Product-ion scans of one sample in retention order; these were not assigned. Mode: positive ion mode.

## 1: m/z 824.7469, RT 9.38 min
|m/z|intensidade|
|-----|-----|
|264.2679|1982|
|311.2404|281|
|479.4085|3625|
|502.4974|1693|
|520.5099|228|
|551.4110|1035|
|551.4637|267|
|575.5099|247|
|623.5011|3193|
|806.7366|9999|
|807.6465|697|

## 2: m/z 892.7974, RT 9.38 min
|m/z|intensidade|
|-----|-----|
|575.5027|7787|
|577.5179|6874|
|579.5256|519|
|591.5004|504|
|592.5026|1043|
|593.5085|1586|
|601.5182|9374|
|603.5341|4624|
|605.5423|712|
|619.5267|1476|
|839.7499|1156|
|857.7578|9999|
|875.7670|2942|
|892.7889|5312|

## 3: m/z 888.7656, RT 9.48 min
|m/z|intensidade|
|-----|-----|
|277.2171|1121|
|571.4725|1044|
|573.4881|1456|
|575.5027|8510|
|577.5182|5473|
|589.4824|6484|
|591.4979|4526|
|597.4876|1390|
|601.5191|2066|
|615.4975|9999|
|617.5126|2157|
|853.7274|3850|
|871.7359|7880|
|888.7567|9213|

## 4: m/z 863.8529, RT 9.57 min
|m/z|intensidade|
|-----|-----|
|88.1133|2119|
|551.5029|1265|
|552.5066|2123|
|573.4857|471|
|575.5023|430|
|577.5197|779|
|590.4849|641|
|591.4995|1062|
|604.5294|486|
|758.7400|2676|
|776.7475|872|
|846.7203|646|
|847.7073|673|
|863.8507|9999|

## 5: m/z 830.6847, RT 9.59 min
|m/z|intensidade|
|-----|-----|
|531.4073|2164|
|533.4274|2677|
|535.4680|616|
|557.4194|5904|
|558.4559|525|
|559.4467|792|
|573.4822|815|
|574.4958|835|
|575.5031|9999|
|577.5147|4321|
|603.5347|1895|
|795.6642|602|
|812.7721|627|
|813.6652|5464|

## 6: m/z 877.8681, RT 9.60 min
|m/z|intensidade|
|-----|-----|
|102.1287|934|
|264.2682|1003|
|265.2721|491|
|530.5352|466|
|531.5321|939|
|564.5015|402|
|575.5074|620|
|576.5047|434|
|577.5181|4834|
|578.5236|3422|
|603.5257|2981|
|604.5208|2731|
|859.7754|9999|
|860.7579|1218|

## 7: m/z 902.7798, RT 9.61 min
|m/z|intensidade|
|-----|-----|
|262.2532|861|
|556.5449|1200|
|575.5044|465|
|577.5204|307|
|589.5181|762|
|601.5103|327|
|603.5133|1927|
|615.5026|417|
|617.5126|408|
|629.5093|912|
|867.7474|426|
|884.7855|6713|
|885.7618|1776|
|902.7764|9999|

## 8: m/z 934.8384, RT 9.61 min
|m/z|intensidade|
|-----|-----|
|88.1132|731|
|307.2059|582|
|313.2719|523|
|575.5035|8866|
|589.4822|919|
|605.5467|339|
|619.4768|309|
|621.4896|270|
|623.5034|9999|
|635.5143|294|
|643.4737|480|
|661.4849|1142|
|899.7127|2955|
|917.7289|2689|

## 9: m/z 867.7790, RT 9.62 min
|m/z|intensidade|
|-----|-----|
|547.4738|2474|
|548.4763|3916|
|569.4581|3251|
|570.4603|6032|
|571.4725|3073|
|572.4758|5571|
|573.4882|5055|
|574.4915|8606|
|595.4735|3518|
|596.4763|7425|
|598.4915|2068|
|599.5038|2123|
|600.5071|4733|
|850.7015|9999|

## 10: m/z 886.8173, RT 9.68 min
|m/z|intensidade|
|-----|-----|
|88.1137|307|
|573.4880|1542|
|575.5013|9999|
|576.5054|364|
|577.5172|904|
|587.4664|274|
|589.4830|384|
|599.5049|220|
|601.5195|940|
|603.5344|592|
|613.4820|894|
|615.4971|369|
|851.7117|349|
|869.7213|3432|

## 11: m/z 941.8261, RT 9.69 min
|m/z|intensidade|
|-----|-----|
|577.5200|6223|
|578.5229|9999|
|595.4719|1477|
|596.4767|2211|
|597.4879|3354|
|603.5336|1327|
|604.5382|2420|
|623.5038|1173|
|624.5070|1220|
|641.5140|1266|
|642.5178|2600|
|668.5323|2356|
|906.7628|3543|
|924.7697|5511|

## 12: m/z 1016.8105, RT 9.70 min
|m/z|intensidade|
|-----|-----|
|203.1804|353|
|269.2287|326|
|293.2264|288|
|311.2369|390|
|385.2715|1266|
|669.4837|282|
|671.5032|9999|
|673.5143|344|
|695.5046|4925|
|697.5126|361|
|999.7404|2245|
|1013.5073|278|

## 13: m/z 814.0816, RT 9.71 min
|m/z|intensidade|
|-----|-----|
|184.0727|2756|
|203.1426|663|
|257.1888|806|
|515.4053|1337|
|523.4694|1959|
|541.4254|3874|
|543.4429|1971|
|547.4686|1909|
|549.4837|9999|
|569.4576|1410|
|575.5052|3525|
|577.5190|8881|
|797.6624|5292|
|812.1011|737|

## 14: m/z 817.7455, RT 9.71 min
|m/z|intensidade|
|-----|-----|
|519.4416|2757|
|520.4445|4599|
|521.4559|3314|
|522.4595|5675|
|544.4446|4317|
|545.4574|3739|
|546.4601|7541|
|548.4761|4414|
|572.4763|5179|
|574.4913|5787|
|575.5028|4195|
|576.5067|9999|
|602.5235|2716|
|800.6844|5908|

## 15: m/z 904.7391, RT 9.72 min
|m/z|intensidade|
|-----|-----|
|559.4720|2413|
|587.4987|476|
|589.5190|644|
|603.5314|539|
|605.5114|1338|
|609.4810|412|
|617.5130|349|
|619.5251|369|
|631.5162|578|
|645.4882|338|
|869.7451|444|
|886.7994|1312|
|887.7471|1367|
|904.7467|9999|

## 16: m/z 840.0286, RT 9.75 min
|m/z|intensidade|
|-----|-----|
|257.1891|1786|
|495.4382|2900|
|541.4237|832|
|543.4430|1269|
|549.4863|6074|
|567.4395|3469|
|569.4506|2029|
|573.4864|3210|
|575.5027|9999|
|577.5187|975|
|578.5215|1355|
|579.5226|2524|
|580.5292|2455|
|823.6734|9013|

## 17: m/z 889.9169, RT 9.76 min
|m/z|intensidade|
|-----|-----|
|545.4557|1034|
|575.5046|2470|
|576.5037|5026|
|577.5170|7662|
|578.5206|9999|
|579.5236|1114|
|590.4850|1111|
|591.4971|1196|
|615.5013|1235|
|616.5010|2828|
|617.5083|2067|
|623.5012|1203|
|872.7385|3157|
|873.7267|1258|

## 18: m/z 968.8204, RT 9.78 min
|m/z|intensidade|
|-----|-----|
|311.2399|813|
|337.2722|762|
|621.4846|2295|
|622.4880|881|
|623.4992|9999|
|624.5035|740|
|625.5111|1258|
|645.4844|635|
|647.5007|4140|
|649.5146|1086|
|671.4995|1617|
|697.5153|1710|
|933.7603|617|
|951.7415|3995|

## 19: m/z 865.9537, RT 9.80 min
|m/z|intensidade|
|-----|-----|
|313.2734|1557|
|521.4575|5808|
|545.4537|2012|
|551.5003|4310|
|575.5021|9159|
|577.5118|3170|
|578.5145|2542|
|593.4584|2045|
|593.5084|4528|
|595.4703|1595|
|599.4986|3445|
|601.5177|4000|
|623.5030|2579|
|849.6951|9999|

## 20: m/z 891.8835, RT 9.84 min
|m/z|intensidade|
|-----|-----|
|547.4703|9999|
|549.4865|2958|
|573.4849|2319|
|575.5018|3486|
|577.5174|7825|
|578.5187|2845|
|593.5121|3439|
|601.5182|3368|
|618.5125|1673|
|619.5244|4815|
|621.4832|2931|
|623.5028|1917|
|874.7469|2240|
|875.7166|6454|

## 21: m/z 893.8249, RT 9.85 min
|m/z|intensidade|
|-----|-----|
|547.4710|6596|
|548.4746|9701|
|573.4872|3731|
|576.5050|4189|
|577.5174|5345|
|578.5214|9752|
|594.5137|4552|
|597.4859|7017|
|599.5017|5599|
|602.5208|5025|
|620.5272|7636|
|622.4908|3329|
|876.7314|9999|
|877.7253|4880|

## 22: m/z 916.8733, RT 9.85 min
|m/z|intensidade|
|-----|-----|
|88.1134|3735|
|571.4727|6136|
|573.4883|5150|
|577.5181|7797|
|578.5190|5375|
|579.5305|9595|
|603.5298|5503|
|605.5496|9999|
|615.5001|2561|
|617.5113|6330|
|623.5041|3061|
|643.5254|7388|
|881.7585|4251|
|899.7454|9560|

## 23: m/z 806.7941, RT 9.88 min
|m/z|intensidade|
|-----|-----|
|184.0729|2342|
|507.4365|3042|
|509.4557|1901|
|521.4558|2824|
|522.5256|2175|
|533.4516|3655|
|535.4701|9999|
|547.4704|3715|
|549.4859|720|
|550.5546|6021|
|561.4856|3492|
|568.5667|685|
|575.5029|3954|
|788.7761|6121|

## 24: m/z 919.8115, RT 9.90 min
|m/z|intensidade|
|-----|-----|
|311.2383|1089|
|313.2726|1121|
|573.4855|7542|
|574.4886|9999|
|575.5005|2325|
|576.5048|3386|
|599.5010|1087|
|622.4901|1803|
|623.5019|2594|
|624.5049|4185|
|645.4865|1949|
|646.4907|4520|
|648.5057|1731|
|902.7303|5619|

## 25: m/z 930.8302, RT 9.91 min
|m/z|intensidade|
|-----|-----|
|102.1269|762|
|262.2512|913|
|264.2677|371|
|584.5723|1526|
|585.4880|741|
|586.5878|344|
|609.4843|508|
|623.5007|449|
|657.4942|206|
|912.8127|9999|
|913.7197|439|

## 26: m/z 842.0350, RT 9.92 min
|m/z|intensidade|
|-----|-----|
|233.1894|397|
|521.4611|335|
|523.4718|383|
|543.4381|765|
|545.4520|1326|
|547.4714|348|
|549.4880|560|
|569.4529|3098|
|571.4731|935|
|573.4854|431|
|575.5025|9999|
|577.5190|3108|
|807.6846|331|
|825.6961|1567|

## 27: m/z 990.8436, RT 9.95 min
|m/z|intensidade|
|-----|-----|
|88.1128|1149|
|355.0691|79|
|445.1224|54|
|599.5140|87|
|601.5164|2014|
|627.5361|75|
|629.5475|193|
|691.5218|105|
|973.7862|351|
|990.8369|9999|

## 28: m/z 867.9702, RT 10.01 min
|m/z|intensidade|
|-----|-----|
|311.2363|758|
|523.4703|9999|
|547.4707|817|
|549.4863|1313|
|569.4566|1058|
|571.4691|810|
|575.5004|1474|
|577.5193|2076|
|595.4705|4194|
|597.4836|583|
|601.5185|1961|
|603.5339|1421|
|623.5050|2903|
|851.7071|4533|

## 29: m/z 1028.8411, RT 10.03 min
|m/z|intensidade|
|-----|-----|
|88.1138|484|
|102.1281|2991|
|175.1183|9999|
|176.1225|1125|
|184.0718|915|
|341.0158|570|
|343.0135|590|
|355.0728|1447|
|356.0748|689|
|357.0664|602|
|371.0955|866|
|373.1045|1130|
|445.1274|771|
|447.1311|416|

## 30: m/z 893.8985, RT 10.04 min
|m/z|intensidade|
|-----|-----|
|293.2254|378|
|311.2372|1061|
|313.2735|404|
|549.4863|9999|
|573.4868|690|
|575.5023|1852|
|577.5159|370|
|579.5235|263|
|595.4733|393|
|597.4814|381|
|621.4867|3447|
|623.5020|3276|
|649.5153|341|
|877.7252|2145|

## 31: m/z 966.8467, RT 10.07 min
|m/z|intensidade|
|-----|-----|
|88.1133|1600|
|575.5013|377|
|577.5159|1540|
|603.5319|110|
|605.5493|216|
|667.5323|59|
|693.5525|101|
|949.7828|404|
|966.8406|9999|

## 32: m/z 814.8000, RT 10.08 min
|m/z|intensidade|
|-----|-----|
|184.0757|256|
|185.0747|51|
|236.2377|288|
|264.2689|1138|
|312.3310|59|
|336.3265|170|
|364.3682|89|
|530.5342|76|
|558.5627|1286|
|586.5857|125|
|629.5433|56|
|814.8002|9999|

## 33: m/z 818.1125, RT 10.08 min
|m/z|intensidade|
|-----|-----|
|233.1906|1157|
|313.2758|1016|
|519.4431|1371|
|521.4539|1114|
|521.4734|1359|
|545.4536|5117|
|547.4729|5424|
|549.4960|1977|
|551.5020|9999|
|573.4780|1087|
|573.5005|1322|
|575.4950|2347|
|577.5195|3420|
|801.7117|1077|

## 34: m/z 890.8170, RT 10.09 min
|m/z|intensidade|
|-----|-----|
|88.1134|1240|
|264.2693|182|
|575.5040|584|
|576.4973|96|
|577.5190|4333|
|586.5895|267|
|603.5328|160|
|617.5112|230|
|830.7278|111|
|873.7526|476|
|890.8088|9999|

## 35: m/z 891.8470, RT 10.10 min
|m/z|intensidade|
|-----|-----|
|88.1135|4166|
|89.1166|437|
|264.2655|733|
|575.5005|909|
|576.5054|1399|
|577.5162|5656|
|578.5201|9999|
|580.5458|231|
|586.5952|342|
|587.5997|544|
|604.5346|321|
|618.5120|602|
|874.7448|873|
|874.7789|359|

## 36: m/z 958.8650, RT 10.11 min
|m/z|intensidade|
|-----|-----|
|102.1289|1171|
|103.1302|253|
|130.1589|189|
|262.2536|283|
|264.2671|457|
|612.5981|671|
|612.6308|170|
|613.5076|231|
|613.5306|169|
|630.6135|388|
|637.5243|128|
|940.8375|4799|
|958.8585|9999|

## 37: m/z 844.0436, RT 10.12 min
|m/z|intensidade|
|-----|-----|
|233.1889|406|
|313.2715|271|
|339.2884|232|
|523.4635|889|
|545.4531|1527|
|547.4725|1177|
|549.4844|952|
|551.4980|579|
|571.4684|4084|
|573.4808|2103|
|575.5076|1514|
|577.5167|9999|
|599.5019|584|
|827.7097|1550|

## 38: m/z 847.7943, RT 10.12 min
|m/z|intensidade|
|-----|-----|
|263.2367|584|
|547.4707|2915|
|548.4733|4575|
|549.4845|5141|
|550.4874|7280|
|573.4849|5380|
|574.4880|8383|
|575.4995|6537|
|576.5024|9999|
|577.5158|615|
|578.5192|1100|
|601.5167|1435|
|602.5203|3418|
|830.7291|3361|

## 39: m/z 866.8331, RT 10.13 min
|m/z|intensidade|
|-----|-----|
|262.2513|580|
|264.2678|1180|
|364.3694|114|
|551.5090|126|
|584.5727|494|
|586.5928|1010|
|610.5641|69|
|610.5901|203|
|612.5972|283|
|851.7183|87|
|864.0593|50|
|866.8287|9999|

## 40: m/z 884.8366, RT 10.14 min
|m/z|intensidade|
|-----|-----|
|264.2679|1070|
|561.4863|939|
|563.4971|2244|
|575.5023|1762|
|585.4857|3677|
|586.5914|983|
|587.5009|6945|
|589.5170|3147|
|599.5015|5125|
|601.5190|1846|
|611.5022|1373|
|625.5138|1000|
|866.8297|9999|
|867.7422|4962|

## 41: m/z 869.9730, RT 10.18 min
|m/z|intensidade|
|-----|-----|
|313.2711|1030|
|549.4855|7055|
|551.5007|3847|
|571.4728|3427|
|573.4892|5825|
|575.5025|7934|
|577.5182|5014|
|597.4875|9999|
|599.5002|3501|
|601.5203|915|
|603.5356|3769|
|835.7060|835|
|852.7130|1031|
|853.7335|6503|

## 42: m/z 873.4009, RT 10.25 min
|m/z|intensidade|
|-----|-----|
|261.2216|1005|
|313.2742|785|
|573.4870|5364|
|574.4905|7233|
|575.5013|8669|
|576.5046|9999|
|577.5179|4684|
|578.5211|6617|
|599.5024|7506|
|600.5056|9775|
|601.5190|3433|
|602.5208|5868|
|838.7364|1814|
|856.7456|9901|

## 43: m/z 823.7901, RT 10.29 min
|m/z|intensidade|
|-----|-----|
|523.4714|2268|
|524.4749|3838|
|549.4871|5922|
|550.4900|9999|
|551.5029|2019|
|552.5059|3950|
|577.5184|2240|
|578.5225|5039|
|806.7196|341|

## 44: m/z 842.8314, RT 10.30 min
|m/z|intensidade|
|-----|-----|
|264.2687|1693|
|364.3577|141|
|524.4520|65|
|550.4955|130|
|584.7346|52|
|586.5906|1594|
|840.1296|51|
|842.8309|9999|

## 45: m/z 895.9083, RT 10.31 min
|m/z|intensidade|
|-----|-----|
|264.2713|1201|
|265.2717|800|
|293.2278|401|
|311.2350|728|
|313.2733|581|
|551.5000|9999|
|575.5063|2272|
|577.5151|653|
|577.5381|323|
|612.6093|675|
|613.6118|1552|
|623.5055|4560|
|879.7534|1147|
|893.9141|376|

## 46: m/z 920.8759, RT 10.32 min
|m/z|intensidade|
|-----|-----|
|88.1134|9999|
|89.1159|1867|
|116.1436|587|
|313.2738|424|
|573.4839|335|
|575.5028|5771|
|577.5181|2480|
|599.5042|342|
|621.4795|940|
|623.4929|1213|
|623.5231|411|
|647.4985|1581|
|903.7489|1710|

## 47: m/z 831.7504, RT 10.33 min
|m/z|intensidade|
|-----|-----|
|263.2335|200|
|313.2761|178|
|549.4888|4228|
|551.5048|2229|
|575.5025|8276|
|577.5210|5532|
|603.5345|698|
|813.7309|338|
|831.7401|9999|

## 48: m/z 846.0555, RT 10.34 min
|m/z|intensidade|
|-----|-----|
|261.2206|356|
|313.2764|293|
|547.4712|2229|
|549.4849|5595|
|551.5048|936|
|573.4860|9999|
|575.5016|9608|
|577.5157|2088|
|601.5234|985|
|811.7092|332|
|829.6999|316|
|829.7272|508|
|829.7623|299|
|844.0663|308|

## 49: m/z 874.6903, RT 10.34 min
|m/z|intensidade|
|-----|-----|
|239.2365|286|
|245.2256|277|
|263.2364|909|
|265.2520|621|
|313.2730|464|
|339.2886|601|
|573.6697|219|
|575.5002|9999|
|577.5153|7455|
|601.5160|8788|
|603.5305|5883|
|839.7482|646|
|857.7576|4323|
|871.9968|620|

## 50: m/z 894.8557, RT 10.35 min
|m/z|intensidade|
|-----|-----|
|88.1125|532|
|262.2547|122|
|264.2700|954|
|549.4936|479|
|575.5167|236|
|577.5088|160|
|578.5208|178|
|599.5101|127|
|612.6046|344|
|614.6113|345|
|621.4758|129|
|621.4984|215|
|877.7183|263|
|894.8558|9999|

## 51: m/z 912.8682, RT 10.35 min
|m/z|intensidade|
|-----|-----|
|575.5055|2086|
|587.5062|1732|
|589.5170|5784|
|599.5010|3894|
|601.5234|3256|
|613.5192|9148|
|615.5338|9999|
|617.5536|1603|
|625.5189|1918|
|627.5339|5789|
|639.5251|2327|
|877.7648|1482|
|894.8597|9239|
|895.7758|9366|

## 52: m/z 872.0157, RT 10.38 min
|m/z|intensidade|
|-----|-----|
|261.2213|293|
|287.2381|491|
|313.2749|718|
|549.4863|432|
|551.5045|4099|
|573.4860|4050|
|574.4894|284|
|575.5013|9999|
|577.5187|2851|
|599.4995|8627|
|601.5212|2920|
|603.5211|261|
|837.7388|267|
|855.7441|3061|

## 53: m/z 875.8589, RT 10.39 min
|m/z|intensidade|
|-----|-----|
|263.2375|696|
|265.2533|447|
|339.2904|368|
|575.5022|7493|
|576.5057|9999|
|577.5172|6171|
|578.5204|8246|
|601.5180|6713|
|602.5218|9946|
|603.5352|2735|
|604.5367|4873|
|840.7534|670|
|858.7626|4562|
|872.9995|574|

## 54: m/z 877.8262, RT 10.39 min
|m/z|intensidade|
|-----|-----|
|575.5046|1317|
|576.5079|5415|
|577.5114|9735|
|578.5166|9999|
|579.5263|6531|
|580.5287|5023|
|601.5192|900|
|602.5232|4205|
|603.5270|8038|
|604.5315|7788|
|605.5414|1944|
|606.5458|1734|
|842.7572|412|
|860.7691|2765|

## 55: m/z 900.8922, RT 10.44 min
|m/z|intensidade|
|-----|-----|
|263.2368|465|
|265.2524|461|
|339.2896|590|
|573.4875|423|
|575.5031|1451|
|577.5176|2617|
|599.5031|626|
|601.5167|9999|
|602.5282|776|
|603.5314|6630|
|627.5333|3217|
|629.5497|822|
|865.7635|799|
|883.7735|4406|

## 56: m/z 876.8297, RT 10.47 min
|m/z|intensidade|
|-----|-----|
|263.2372|383|
|575.5030|3387|
|576.5061|7864|
|577.5120|9999|
|578.5210|6886|
|579.5245|6952|
|601.5193|2825|
|602.5220|7765|
|603.5265|9569|
|604.5384|1448|
|605.5410|1751|
|841.7565|540|
|859.7675|3372|
|873.9948|440|

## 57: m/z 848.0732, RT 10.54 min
|m/z|intensidade|
|-----|-----|
|549.4864|3586|
|551.5031|2954|
|575.5044|9999|
|577.5189|3859|
|603.5367|508|

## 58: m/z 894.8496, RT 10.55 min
|m/z|intensidade|
|-----|-----|
|59.0656|131|
|88.1138|1431|
|549.4933|185|
|551.5087|170|
|552.5063|906|
|577.5170|1235|
|578.5209|1871|
|579.5206|253|
|621.4832|131|
|807.5896|149|
|834.7380|247|
|834.7562|445|
|834.7985|190|
|894.8450|9999|

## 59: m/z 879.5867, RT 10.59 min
|m/z|intensidade|
|-----|-----|
|577.5170|1598|
|578.5207|6008|
|579.5242|9999|
|580.5269|7777|
|603.5342|685|
|604.5365|3326|
|605.5396|6433|
|606.5430|5611|
|862.7807|798|
|877.0046|263|

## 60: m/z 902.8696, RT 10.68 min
|m/z|intensidade|
|-----|-----|
|265.2526|550|
|339.2896|464|
|575.5010|3066|
|577.5166|3049|
|601.5167|3711|
|603.5312|9999|
|604.5511|436|
|605.1404|282|
|605.5448|4060|
|629.5474|4404|
|631.5651|946|
|867.7779|345|
|885.7883|2734|
|899.9355|395|

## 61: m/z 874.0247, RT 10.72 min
|m/z|intensidade|
|-----|-----|
|573.4841|412|
|574.4868|708|
|575.5018|9999|
|576.5054|1730|
|577.5171|7294|
|578.5220|303|
|591.5345|478|
|599.5046|400|
|600.5011|1310|
|601.5185|8725|
|602.5192|713|
|603.5329|2003|
|856.7453|812|
|857.7514|1307|

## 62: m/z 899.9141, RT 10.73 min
|m/z|intensidade|
|-----|-----|
|576.5066|1526|
|577.5164|4861|
|578.5172|4932|
|599.5007|2250|
|600.5042|3905|
|601.5179|9999|
|602.5205|4567|
|603.5281|3989|
|617.5498|1308|
|625.5179|938|
|626.5204|2556|
|627.5255|1333|
|882.7599|4325|
|883.7679|1331|

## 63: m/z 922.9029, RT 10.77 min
|m/z|intensidade|
|-----|-----|
|88.1128|6395|
|575.5048|1250|
|577.5184|9999|
|578.5207|3345|
|579.5364|1039|
|580.5358|1463|
|601.5182|1126|
|605.5468|1372|
|606.5505|2830|
|623.5001|2006|
|625.5190|879|
|649.5183|2742|
|862.8014|1260|
|905.7665|758|

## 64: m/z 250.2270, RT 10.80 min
|m/z|intensidade|
|-----|-----|
|108.0801|154|
|123.0830|320|
|124.0869|3076|
|125.1086|478|
|164.1215|168|
|165.1198|317|
|166.1328|4687|
|167.1373|170|
|191.1617|136|
|207.1761|189|
|208.1799|6235|
|250.2275|9999|

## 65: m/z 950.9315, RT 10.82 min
|m/z|intensidade|
|-----|-----|
|88.1138|9999|
|89.1167|2008|
|102.1295|616|
|575.5076|368|
|577.5160|859|
|603.5334|831|
|605.5486|1474|
|606.5507|635|
|651.5229|539|
|653.5583|356|
|677.5439|855|
|933.7792|997|
|933.8152|511|

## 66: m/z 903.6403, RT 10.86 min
|m/z|intensidade|
|-----|-----|
|575.5010|735|
|576.5060|1005|
|577.5173|868|
|578.5215|1028|
|601.5170|710|
|602.5213|1396|
|603.5330|6620|
|604.5364|9999|
|605.5486|1459|
|606.5519|1670|
|629.5480|907|
|630.5526|2003|
|631.5649|506|
|886.7925|1379|

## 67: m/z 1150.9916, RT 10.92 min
|m/z|intensidade|
|-----|-----|
|549.4902|212|
|575.5063|786|
|577.5208|989|
|597.4835|188|
|601.5222|263|
|603.5350|219|
|623.5111|199|
|829.7251|451|
|851.7117|1273|
|853.7281|560|
|877.7259|1914|
|879.7456|237|
|1133.9736|729|
|1150.9960|9999|

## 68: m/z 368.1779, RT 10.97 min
|m/z|intensidade|
|-----|-----|
|88.1092|995|
|88.1133|7815|
|88.1175|7462|
|89.1194|9999|
|146.1125|3842|
|161.1278|4035|
|171.1137|4158|
|178.0846|4241|
|233.2327|4853|
|281.1034|1776|

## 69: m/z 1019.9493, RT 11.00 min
|m/z|intensidade|
|-----|-----|
|102.1284|409|
|103.1304|95|
|104.0718|83|
|130.1617|67|
|369.3504|2495|
|370.3692|101|
|651.6049|150|
|731.6683|106|
|737.6850|184|
|737.7103|103|
|937.8168|1555|
|938.8384|187|
|1002.8635|97|
|1019.9537|9999|

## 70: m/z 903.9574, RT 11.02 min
|m/z|intensidade|
|-----|-----|
|575.5009|713|
|576.5054|877|
|577.5178|2072|
|578.5203|832|
|601.5179|544|
|602.5220|1173|
|603.5327|6801|
|604.5363|9999|
|605.5477|4099|
|606.5515|1456|
|629.5492|714|
|630.5529|1672|
|631.5648|2052|
|886.7916|1080|

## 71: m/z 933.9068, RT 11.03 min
|m/z|intensidade|
|-----|-----|
|577.5183|2778|
|578.5216|3800|
|603.5332|5132|
|604.5367|6817|
|605.5495|2901|
|606.5519|4125|
|631.5651|3145|
|632.5682|4926|
|633.5795|6832|
|634.5826|9999|
|636.6017|2635|
|659.5969|2842|
|660.5992|5009|
|916.8411|1900|

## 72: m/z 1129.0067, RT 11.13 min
|m/z|intensidade|
|-----|-----|
|573.4849|542|
|575.5031|1590|
|577.5185|2257|
|599.5049|485|
|601.5200|427|
|603.5332|1113|
|605.5485|521|
|801.6972|387|
|827.7120|784|
|829.7279|3278|
|831.7427|695|
|855.7429|5029|
|1111.9865|1172|
|1129.0104|9999|

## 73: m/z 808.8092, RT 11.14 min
|m/z|intensidade|
|-----|-----|
|184.0737|1117|
|257.2483|303|
|267.2664|439|
|285.2773|259|
|525.5264|201|
|535.5367|343|
|536.5500|238|
|537.5411|206|
|791.7822|9999|
|808.8087|2898|

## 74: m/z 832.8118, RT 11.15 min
|m/z|intensidade|
|-----|-----|
|184.0704|289|
|503.4773|292|
|531.5080|271|
|533.5260|2041|
|535.5430|4091|
|549.4934|146|
|559.5433|3359|
|561.4852|276|
|561.5580|3549|
|576.5051|237|
|577.5145|246|
|589.5939|292|
|815.7859|215|
|832.8082|9999|

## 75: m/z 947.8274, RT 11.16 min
|m/z|intensidade|
|-----|-----|
|88.1131|2493|
|575.5019|2215|
|576.5071|3361|
|603.5334|2426|
|604.5394|4264|
|618.5510|1831|
|632.5700|1450|
|646.5839|1555|
|647.5987|4787|
|648.6016|9999|
|649.6185|1758|
|650.6165|3772|
|673.6118|1807|
|674.6170|4796|

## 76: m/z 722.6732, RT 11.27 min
|m/z|intensidade|
|-----|-----|
|161.1309|224|
|257.2285|232|
|369.3504|9999|
|722.6746|3454|

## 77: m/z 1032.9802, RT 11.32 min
|m/z|intensidade|
|-----|-----|
|239.2366|657|
|255.2321|182|
|491.4457|267|
|509.4552|578|
|759.7223|2257|
|777.7308|179|
|1015.9633|7372|
|1032.9888|9999|

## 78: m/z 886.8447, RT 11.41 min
|m/z|intensidade|
|-----|-----|
|529.4958|1635|
|563.5800|1438|
|575.5038|1483|
|587.4996|9999|
|587.5765|5499|
|589.5189|8408|
|589.5941|7879|
|599.4985|1725|
|601.5165|9770|
|613.5258|1764|
|613.5750|4040|
|630.5903|1807|
|869.7548|4321|
|869.8221|2732|

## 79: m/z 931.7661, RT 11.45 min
|m/z|intensidade|
|-----|-----|
|576.5046|375|
|601.5175|369|
|602.5198|698|
|603.5338|3083|
|604.5356|5609|
|606.5542|413|
|629.5482|407|
|630.5525|837|
|631.5635|4926|
|632.5681|9999|
|633.5785|668|
|634.5807|1234|
|658.5839|688|
|914.8168|1445|

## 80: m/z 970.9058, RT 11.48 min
|m/z|intensidade|
|-----|-----|
|88.1132|289|
|593.5859|422|
|601.5186|392|
|619.6007|349|
|625.5217|210|
|643.5993|249|
|645.6145|369|
|647.6333|996|
|669.6163|411|
|671.6299|1658|
|673.6490|1589|
|697.6495|730|
|953.8818|1691|
|970.8913|9999|

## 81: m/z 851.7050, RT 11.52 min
|m/z|intensidade|
|-----|-----|
|550.4892|222|
|551.5025|2532|
|552.5058|4444|
|576.5073|209|
|577.5180|5708|
|578.5214|9999|
|579.5245|258|
|580.5312|242|

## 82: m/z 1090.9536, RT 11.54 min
|m/z|intensidade|
|-----|-----|
|177.1635|1738|
|535.5024|1497|
|537.4457|1679|
|561.5225|3342|
|563.5433|3684|
|577.5147|2019|
|578.5266|1651|
|579.5282|1706|
|769.7053|4298|
|791.7535|5986|
|793.7020|3518|
|817.7662|7932|
|1073.9398|9999|
|1074.0171|1521|

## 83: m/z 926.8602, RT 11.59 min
|m/z|intensidade|
|-----|-----|
|339.2881|622|
|577.5167|4347|
|579.5244|824|
|599.5043|757|
|601.5153|1891|
|603.5317|4339|
|605.5485|3281|
|625.5172|1500|
|626.5169|650|
|627.5327|9999|
|629.5460|2746|
|653.5449|4452|
|891.7780|742|
|909.7875|7328|

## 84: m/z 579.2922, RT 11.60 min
|m/z|intensidade|
|-----|-----|
|301.1407|9999|
|579.2904|1473|

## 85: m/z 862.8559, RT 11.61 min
|m/z|intensidade|
|-----|-----|
|505.4968|2062|
|519.5161|774|
|561.5603|3343|
|563.5045|9999|
|563.5743|7296|
|565.5168|1111|
|575.5020|1634|
|577.5162|7361|
|589.5196|8385|
|589.5914|5313|
|591.5347|1044|
|591.6078|576|
|603.5326|1940|
|845.7713|651|

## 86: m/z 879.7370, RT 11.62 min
|m/z|intensidade|
|-----|-----|
|575.5062|499|
|577.5203|4256|
|578.5231|9477|
|579.5291|9244|
|580.5345|9355|
|597.4850|954|
|599.4992|669|
|603.5368|554|
|604.5381|2278|
|605.5458|7240|
|606.5519|9999|
|623.4983|904|
|862.7883|614|
|876.9494|567|

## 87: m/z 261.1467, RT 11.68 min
|m/z|intensidade|
|-----|-----|
|88.1114|1641|
|98.9775|7452|
|99.9798|6702|
|140.0035|9999|
|141.0052|3115|
|159.0358|2941|
|159.9957|2212|
|201.0736|3305|
|226.1431|3506|

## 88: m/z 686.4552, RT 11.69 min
|m/z|intensidade|
|-----|-----|
|113.1323|209|
|149.0235|3015|
|167.0338|671|
|205.0898|719|
|261.1568|349|
|279.1571|3371|
|339.2828|253|
|391.2850|9999|
|408.3113|615|
|651.5173|200|
|686.4608|1246|

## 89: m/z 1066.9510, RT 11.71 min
|m/z|intensidade|
|-----|-----|
|177.1647|3073|
|285.2581|417|
|347.2752|460|
|444.3767|2378|
|537.4478|2433|
|603.5160|928|
|657.5623|370|
|669.5632|366|
|793.6888|7372|
|873.7688|339|
|899.7881|942|
|913.7975|357|
|1049.9296|9550|
|1066.9551|9999|

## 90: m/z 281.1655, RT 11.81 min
|m/z|intensidade|
|-----|-----|
|121.0276|381|
|122.0330|332|
|123.0342|330|
|149.0233|5659|
|150.0265|7831|
|151.0279|9999|
|205.0846|553|
|206.0881|774|
|207.0917|1555|
|281.1647|2754|

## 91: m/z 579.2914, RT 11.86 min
|m/z|intensidade|
|-----|-----|
|301.1410|9999|
|579.2927|1733|

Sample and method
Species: Mus musculus
Sample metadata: method: QTOF positive mode; genotype: wild type; material: liver; medium: high fat diet for 10 weeks
Study: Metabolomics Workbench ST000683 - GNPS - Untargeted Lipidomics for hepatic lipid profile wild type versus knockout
